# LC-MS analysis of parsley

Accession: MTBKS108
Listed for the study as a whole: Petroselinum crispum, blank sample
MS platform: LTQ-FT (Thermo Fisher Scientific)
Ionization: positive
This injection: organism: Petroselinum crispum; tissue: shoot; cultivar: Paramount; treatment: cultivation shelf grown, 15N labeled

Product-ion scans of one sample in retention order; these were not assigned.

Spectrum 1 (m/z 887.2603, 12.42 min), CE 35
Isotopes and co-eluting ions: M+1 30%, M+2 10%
526.2308, 1000 / 725.5795, 732

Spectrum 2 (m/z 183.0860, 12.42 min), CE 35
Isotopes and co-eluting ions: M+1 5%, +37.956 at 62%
68.9512, 38 / 98.9211, 29 / 111.0381, 25 / 129.0016, 121 / 146.9957, 628 / 164.9781, 1000

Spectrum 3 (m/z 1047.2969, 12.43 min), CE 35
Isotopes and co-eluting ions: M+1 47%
987.8149, 1000 / 1002.7231, 386

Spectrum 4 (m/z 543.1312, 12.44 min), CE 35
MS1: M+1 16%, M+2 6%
381.1649, 1000

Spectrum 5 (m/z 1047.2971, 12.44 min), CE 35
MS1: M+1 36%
884.6233, 395 / 885.5674, 1000 / 1028.3821, 840

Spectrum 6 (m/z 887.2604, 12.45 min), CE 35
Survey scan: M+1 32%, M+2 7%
439.7507, 1000

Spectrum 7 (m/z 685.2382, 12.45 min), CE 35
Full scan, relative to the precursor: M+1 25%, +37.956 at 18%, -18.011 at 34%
565.8316, 205 / 667.0797, 1000 / 667.6913, 294

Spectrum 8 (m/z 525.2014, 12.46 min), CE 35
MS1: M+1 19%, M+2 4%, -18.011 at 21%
181.0118, 102 / 257.0660, 62 / 353.3261, 282 / 363.1957, 1000 / 393.0344, 124 / 408.3821, 64 / 434.7602, 119 / 444.3217, 997 / 471.3677, 77 / 479.0805, 96

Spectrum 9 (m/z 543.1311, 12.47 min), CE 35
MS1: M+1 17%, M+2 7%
381.0850, 1000

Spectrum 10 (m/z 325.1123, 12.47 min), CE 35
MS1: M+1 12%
126.9805, 104 / 144.9723, 184 / 162.9706, 615 / 258.9376, 118 / 268.1557, 1000 / 269.2193, 227 / 270.9839, 225 / 288.2958, 189 / 288.9461, 622 / 306.9883, 104

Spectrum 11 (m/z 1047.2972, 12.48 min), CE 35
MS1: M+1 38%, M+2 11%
367.0464, 486 / 427.1468, 476 / 662.5918, 501 / 692.3213, 741 / 723.5261, 1000 / 752.1201, 591 / 793.6001, 770 / 913.1738, 519 / 958.7931, 797 / 1001.6311, 979

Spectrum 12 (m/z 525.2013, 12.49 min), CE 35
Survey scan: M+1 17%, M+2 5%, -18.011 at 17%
163.1524, 128 / 183.0964, 424 / 255.1355, 152 / 325.1111, 121 / 344.9376, 199 / 353.9344, 162 / 363.2366, 132 / 426.9719, 155 / 444.3563, 1000 / 506.9236, 530

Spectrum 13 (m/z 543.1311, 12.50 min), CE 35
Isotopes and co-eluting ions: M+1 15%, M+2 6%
381.2089, 1000

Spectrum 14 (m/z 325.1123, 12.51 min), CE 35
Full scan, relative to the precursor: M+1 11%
127.0047, 112 / 144.9689, 191 / 162.9096, 576 / 253.0020, 75 / 268.1924, 1000 / 269.2053, 191 / 271.0508, 287 / 287.9819, 68 / 288.8821, 686 / 306.9719, 107

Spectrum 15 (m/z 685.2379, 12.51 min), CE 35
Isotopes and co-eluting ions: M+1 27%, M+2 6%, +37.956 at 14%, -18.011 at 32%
312.2326, 586 / 509.1750, 533 / 536.4145, 1000 / 667.4875, 306

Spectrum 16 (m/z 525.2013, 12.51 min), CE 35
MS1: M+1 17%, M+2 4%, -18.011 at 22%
180.8887, 260 / 182.9966, 731 / 272.3180, 111 / 324.7797, 228 / 344.7048, 228 / 362.3303, 492 / 363.0182, 1000 / 444.4012, 553 / 506.2686, 388 / 507.0477, 917

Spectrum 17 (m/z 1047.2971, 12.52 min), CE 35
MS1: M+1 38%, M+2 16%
589.3318, 129 / 609.4630, 126 / 705.0983, 146 / 823.3026, 620 / 824.3657, 1000 / 885.5825, 202 / 914.6887, 271 / 1002.2090, 137 / 1028.0349, 128 / 1028.7740, 188

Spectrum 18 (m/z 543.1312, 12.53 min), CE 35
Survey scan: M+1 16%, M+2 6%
363.2587, 29 / 381.1063, 1000 / 451.7430, 23

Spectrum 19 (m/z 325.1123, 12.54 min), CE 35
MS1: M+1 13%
127.0010, 57 / 144.8924, 104 / 162.9496, 279 / 252.9094, 39 / 268.1364, 1000 / 269.1984, 197 / 270.9795, 134 / 288.1805, 60 / 288.9660, 331 / 307.0310, 55

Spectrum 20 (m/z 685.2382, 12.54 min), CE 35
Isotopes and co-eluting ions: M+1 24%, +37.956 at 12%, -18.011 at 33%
349.2271, 178 / 369.2382, 284 / 508.9052, 232 / 519.1508, 157 / 522.9595, 270 / 626.4278, 1000 / 667.0812, 722

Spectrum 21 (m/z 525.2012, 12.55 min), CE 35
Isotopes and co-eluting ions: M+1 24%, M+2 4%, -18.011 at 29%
179.9224, 169 / 181.1020, 390 / 183.1484, 751 / 212.9449, 185 / 324.7571, 437 / 328.0181, 140 / 375.4111, 179 / 385.4382, 190 / 443.6885, 1000 / 488.9092, 180

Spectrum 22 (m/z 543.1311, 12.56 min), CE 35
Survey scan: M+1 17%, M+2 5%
381.1294, 1000

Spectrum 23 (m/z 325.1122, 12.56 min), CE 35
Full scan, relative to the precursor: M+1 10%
126.9543, 40 / 145.0442, 66 / 162.9731, 202 / 212.1174, 34 / 268.2149, 1000 / 269.1909, 208 / 271.0665, 88 / 288.1781, 34 / 288.9899, 234 / 307.1661, 36

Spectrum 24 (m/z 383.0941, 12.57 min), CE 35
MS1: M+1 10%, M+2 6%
157.8787, 82 / 214.1350, 196 / 221.1438, 869 / 235.1271, 228 / 261.1365, 136 / 284.9240, 424 / 305.1060, 304 / 323.2228, 254 / 337.3930, 1000 / 365.2833, 504

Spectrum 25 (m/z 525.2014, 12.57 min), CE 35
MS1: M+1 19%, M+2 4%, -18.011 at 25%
181.1003, 498 / 183.1149, 603 / 215.0294, 272 / 324.8837, 265 / 342.2679, 326 / 344.6729, 445 / 435.2220, 483 / 443.7053, 536 / 506.6146, 311 / 507.4824, 1000

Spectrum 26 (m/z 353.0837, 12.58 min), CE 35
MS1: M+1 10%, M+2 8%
147.9105, 288 / 150.8909, 218 / 233.0688, 192 / 236.1486, 218 / 237.0697, 214 / 247.0698, 186 / 259.2787, 183 / 317.2493, 248 / 334.2395, 232 / 335.3068, 1000

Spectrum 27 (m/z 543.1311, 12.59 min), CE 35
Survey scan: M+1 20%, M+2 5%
363.1504, 39 / 381.1017, 1000

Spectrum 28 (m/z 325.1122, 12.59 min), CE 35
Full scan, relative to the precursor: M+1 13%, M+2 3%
126.9947, 34 / 144.9497, 68 / 162.9105, 163 / 212.0656, 34 / 258.8935, 29 / 268.1953, 1000 / 269.2145, 189 / 271.0705, 72 / 289.0439, 151 / 307.0991, 30

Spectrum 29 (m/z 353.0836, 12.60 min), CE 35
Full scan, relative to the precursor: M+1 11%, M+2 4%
149.0324, 100 / 189.1109, 112 / 191.1410, 116 / 203.0543, 170 / 214.1986, 103 / 263.7881, 82 / 282.8959, 115 / 309.1592, 129 / 325.2816, 422 / 335.1628, 1000

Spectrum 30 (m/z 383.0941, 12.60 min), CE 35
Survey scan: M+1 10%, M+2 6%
191.1524, 244 / 220.8775, 138 / 237.0945, 367 / 243.1842, 131 / 279.0547, 211 / 291.2358, 1000 / 352.9820, 171 / 355.2609, 236 / 364.3023, 329 / 365.1007, 293

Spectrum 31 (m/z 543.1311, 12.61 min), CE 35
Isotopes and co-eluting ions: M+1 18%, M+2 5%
363.1804, 26 / 381.1336, 1000

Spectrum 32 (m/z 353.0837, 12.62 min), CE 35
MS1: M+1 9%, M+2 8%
150.1414, 223 / 205.2192, 139 / 228.9875, 211 / 277.1292, 211 / 283.2120, 184 / 292.8140, 145 / 299.6915, 189 / 309.3340, 333 / 325.1420, 200 / 335.1858, 1000

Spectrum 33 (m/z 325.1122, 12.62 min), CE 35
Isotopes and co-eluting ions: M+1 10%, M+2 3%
127.0210, 24 / 144.9908, 45 / 162.9415, 119 / 212.1593, 29 / 268.1534, 1000 / 269.2548, 209 / 270.9564, 56 / 289.0717, 98 / 306.9333, 23

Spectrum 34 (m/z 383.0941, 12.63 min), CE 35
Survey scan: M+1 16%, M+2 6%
214.2321, 270 / 220.9211, 1000 / 234.9050, 192 / 261.2941, 247 / 280.9415, 286 / 292.1344, 415 / 293.1220, 387 / 306.1260, 172 / 337.0925, 992 / 359.0062, 411

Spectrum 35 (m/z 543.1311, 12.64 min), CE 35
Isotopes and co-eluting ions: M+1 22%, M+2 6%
363.1535, 36 / 381.0760, 1000

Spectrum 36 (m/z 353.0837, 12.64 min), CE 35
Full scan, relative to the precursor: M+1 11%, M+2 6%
191.0506, 189 / 218.9983, 185 / 221.1883, 180 / 233.1894, 212 / 263.1857, 256 / 267.0305, 234 / 277.2504, 258 / 281.1573, 253 / 334.2134, 326 / 335.1395, 1000

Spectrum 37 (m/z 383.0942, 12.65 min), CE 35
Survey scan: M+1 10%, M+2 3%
214.0737, 86 / 221.0431, 452 / 237.2349, 107 / 278.8964, 86 / 285.0474, 149 / 293.0373, 136 / 295.2926, 106 / 337.2978, 161 / 364.4114, 84 / 365.2838, 1000

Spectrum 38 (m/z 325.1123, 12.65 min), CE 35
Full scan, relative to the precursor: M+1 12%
144.9623, 30 / 162.9790, 89 / 212.1489, 30 / 268.1332, 1000 / 269.1727, 209 / 271.0552, 34 / 289.0922, 53 / 307.0886, 23

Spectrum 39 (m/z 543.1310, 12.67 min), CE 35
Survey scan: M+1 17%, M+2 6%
363.1244, 38 / 381.0777, 1000

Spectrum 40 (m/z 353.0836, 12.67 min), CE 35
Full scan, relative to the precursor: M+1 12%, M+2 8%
149.0256, 120 / 190.0541, 146 / 219.1257, 109 / 226.1480, 104 / 291.2960, 131 / 293.0646, 297 / 298.7968, 109 / 322.9803, 168 / 325.1147, 135 / 335.1577, 1000

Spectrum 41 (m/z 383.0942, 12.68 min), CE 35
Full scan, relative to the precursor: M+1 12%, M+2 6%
123.1057, 196 / 205.1241, 173 / 220.0222, 178 / 220.9453, 1000 / 236.9272, 353 / 275.1030, 128 / 279.1915, 249 / 284.7766, 186 / 337.1535, 636 / 365.1117, 859

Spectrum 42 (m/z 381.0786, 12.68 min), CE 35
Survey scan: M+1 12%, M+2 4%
200.9825, 423 / 219.0530, 302 / 247.0900, 43 / 276.2015, 49 / 277.1512, 44 / 290.1710, 134 / 291.2034, 46 / 321.0759, 47 / 345.1897, 154 / 363.0360, 1000

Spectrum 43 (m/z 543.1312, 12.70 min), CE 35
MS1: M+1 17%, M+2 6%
381.1107, 1000

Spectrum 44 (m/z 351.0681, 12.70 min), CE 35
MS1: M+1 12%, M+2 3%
140.8478, 296 / 177.9638, 165 / 183.0405, 389 / 189.0642, 460 / 259.7387, 329 / 278.1602, 178 / 314.9940, 172 / 333.2332, 1000 / 335.1540, 307 / 342.3919, 195

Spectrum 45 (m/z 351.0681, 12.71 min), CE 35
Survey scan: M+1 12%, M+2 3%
131.1391, 138 / 188.1474, 106 / 232.9918, 74 / 263.2051, 257 / 272.3054, 136 / 311.1599, 144 / 311.9268, 128 / 325.2808, 83 / 334.1654, 135 / 335.0779, 1000

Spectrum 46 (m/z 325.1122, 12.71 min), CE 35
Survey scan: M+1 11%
144.8927, 26 / 162.9074, 77 / 212.1020, 35 / 268.1448, 1000 / 269.1513, 185 / 270.9886, 29 / 288.9364, 50

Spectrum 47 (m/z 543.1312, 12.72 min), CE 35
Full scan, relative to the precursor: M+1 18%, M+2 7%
381.1283, 1000

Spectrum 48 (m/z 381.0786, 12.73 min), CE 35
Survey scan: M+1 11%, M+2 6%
200.9662, 886 / 212.7963, 24 / 219.0240, 1000 / 250.9757, 35 / 275.0334, 56 / 290.1148, 38 / 291.2088, 20 / 337.2942, 33 / 363.3053, 92

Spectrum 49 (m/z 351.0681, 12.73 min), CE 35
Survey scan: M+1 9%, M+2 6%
140.9516, 290 / 169.1933, 365 / 188.0094, 244 / 189.0858, 1000 / 219.1558, 268 / 274.7464, 215 / 291.2032, 248 / 315.1176, 323 / 332.3679, 362 / 333.3535, 356

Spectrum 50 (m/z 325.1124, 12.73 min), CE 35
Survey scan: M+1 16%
144.9853, 32 / 162.8835, 83 / 212.1622, 31 / 268.1574, 1000 / 269.1461, 196 / 270.9906, 28 / 289.0340, 53

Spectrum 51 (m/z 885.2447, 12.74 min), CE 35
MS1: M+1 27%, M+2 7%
334.3698, 505 / 346.8978, 389 / 380.2666, 952 / 529.1382, 320 / 578.4346, 1000 / 734.6194, 277 / 755.4440, 617 / 866.2164, 744

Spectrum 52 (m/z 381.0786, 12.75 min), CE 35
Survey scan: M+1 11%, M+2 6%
201.0458, 882 / 211.1591, 32 / 219.0222, 1000 / 256.0006, 30 / 308.3187, 85 / 357.8630, 29

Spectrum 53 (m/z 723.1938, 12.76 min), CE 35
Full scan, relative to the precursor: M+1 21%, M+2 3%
276.9652, 275 / 381.4055, 1000 / 441.2917, 246 / 527.2890, 606 / 565.2817, 965 / 676.7370, 635

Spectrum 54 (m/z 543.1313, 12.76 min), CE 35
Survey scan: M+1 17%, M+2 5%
363.1882, 20 / 381.1175, 1000

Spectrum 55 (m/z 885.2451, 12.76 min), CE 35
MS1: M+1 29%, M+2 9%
499.3828, 288 / 542.5142, 309 / 553.1227, 301 / 786.1053, 1000

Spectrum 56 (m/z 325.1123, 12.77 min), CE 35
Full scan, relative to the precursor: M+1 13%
126.9413, 35 / 144.9957, 65 / 162.9315, 119 / 212.1630, 35 / 258.9885, 27 / 268.1996, 1000 / 269.2235, 396 / 270.9909, 69 / 289.1071, 163 / 307.0913, 29

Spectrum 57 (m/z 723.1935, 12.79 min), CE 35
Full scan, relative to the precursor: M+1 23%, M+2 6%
547.2016, 340 / 705.6339, 1000

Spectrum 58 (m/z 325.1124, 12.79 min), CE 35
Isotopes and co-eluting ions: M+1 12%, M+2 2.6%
127.0437, 120 / 144.9866, 162 / 162.9647, 278 / 252.9425, 81 / 258.9028, 98 / 268.1866, 1000 / 269.2644, 222 / 271.0583, 313 / 288.8008, 818 / 307.0496, 74

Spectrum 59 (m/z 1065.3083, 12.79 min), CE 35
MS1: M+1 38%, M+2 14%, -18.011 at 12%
573.6960, 601 / 1006.8014, 1000

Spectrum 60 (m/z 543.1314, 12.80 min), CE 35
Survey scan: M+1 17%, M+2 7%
363.0996, 150 / 381.0960, 1000
